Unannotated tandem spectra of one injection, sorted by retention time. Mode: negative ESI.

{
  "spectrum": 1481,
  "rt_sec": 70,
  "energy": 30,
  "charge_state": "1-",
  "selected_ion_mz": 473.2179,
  "ms2": [[59.014,10000]]
}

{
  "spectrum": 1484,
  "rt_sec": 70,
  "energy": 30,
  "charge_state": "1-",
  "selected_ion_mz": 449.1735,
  "ms2": [[61.988,10000],[87.009,8350],[59.014,7246],[97.066,4917],[383.174,4167],[57.035,3584],[363.338,3472],[257.017,3398],[104.989,3347],[89.879,3271],[134.981,3118]]
}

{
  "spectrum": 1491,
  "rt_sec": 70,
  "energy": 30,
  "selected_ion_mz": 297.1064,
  "ms2": [[163.034,10000],[59.014,5914],[215.093,5065],[177.050,4570],[121.030,3491],[53.037,2978],[147.057,2936]]
}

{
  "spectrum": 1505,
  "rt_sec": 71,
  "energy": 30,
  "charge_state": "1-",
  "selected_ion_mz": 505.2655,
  "ms2": [[59.014,10000],[487.025,9307],[61.988,6768],[87.009,5747],[281.250,5620],[323.305,3984],[298.822,3931],[453.025,3792],[256.760,3699],[291.860,3137],[302.254,3103],[75.933,2986]]
}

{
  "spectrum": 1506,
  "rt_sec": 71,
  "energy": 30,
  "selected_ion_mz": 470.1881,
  "ms2": [[61.988,10000],[59.014,4929],[437.760,2759],[97.066,2715]]
}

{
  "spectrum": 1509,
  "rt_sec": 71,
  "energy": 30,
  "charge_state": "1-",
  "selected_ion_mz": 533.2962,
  "ms2": [[59.014,10000],[87.009,4768],[89.982,4280],[499.832,4260],[350.230,4045],[368.433,3979]]
}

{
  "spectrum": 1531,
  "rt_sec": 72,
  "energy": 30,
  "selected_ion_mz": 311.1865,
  "ms2": [[59.014,10000],[293.068,3919],[293.213,3893],[223.207,3745],[165.133,1867],[80.886,1833],[91.058,1820],[89.079,1591]]
}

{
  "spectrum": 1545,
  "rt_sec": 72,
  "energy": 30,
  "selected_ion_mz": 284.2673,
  "ms2": [[284.267,10000],[59.014,1405],[87.009,1172],[53.892,1164],[89.992,856]]
}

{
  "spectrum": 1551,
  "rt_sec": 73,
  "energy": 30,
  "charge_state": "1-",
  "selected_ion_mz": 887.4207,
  "ms2": [[441.874,10000],[875.732,9854],[648.335,9561],[473.284,9497],[759.557,9409],[337.679,9297],[199.781,8706],[459.462,8638],[849.411,8555],[198.886,8423],[271.281,8403],[331.350,8364],[162.950,8208],[694.775,8149],[685.368,8081],[175.906,8052],[184.941,8027],[465.007,8018],[123.022,7871],[203.759,7812],[436.498,7783],[336.939,7759],[298.121,7739],[722.362,7676],[857.872,7661],[863.722,7534],[195.200,7510],[525.156,7510],[436.345,7500],[677.770,7495],[222.282,7480],[567.665,7451],[618.097,7397],[435.197,7295],[136.824,7285],[222.148,7266]]
}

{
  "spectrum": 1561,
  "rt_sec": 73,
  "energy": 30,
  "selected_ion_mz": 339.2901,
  "ms2": [[339.292,10000],[59.014,1688],[61.989,780],[296.733,729],[57.924,726],[122.958,709],[203.226,682],[213.996,653]]
}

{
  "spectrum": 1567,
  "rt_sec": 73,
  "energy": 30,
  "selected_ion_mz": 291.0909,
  "ms2": [[291.091,10000],[59.014,5469],[172.053,2000]]
}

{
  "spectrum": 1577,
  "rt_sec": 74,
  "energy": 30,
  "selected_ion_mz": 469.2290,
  "ms2": [[59.014,10000],[61.988,7754],[57.035,5063],[87.009,4873],[60.075,4380],[210.898,4185],[347.943,3501],[242.730,3496]]
}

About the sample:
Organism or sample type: Caenorhabditis elegans
Mass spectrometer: Thermo Orbitrap ID-X Tribrid
Material: whole worms (day 1 adults)
Medium: NGM plates with OP50, 51 mM NaCl
Genotype: osm-8(dr170) mutant
Method: negative mode lipidomics, C18
Time: day 1 adult
Sample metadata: sample source: C.Elegans tissue
Data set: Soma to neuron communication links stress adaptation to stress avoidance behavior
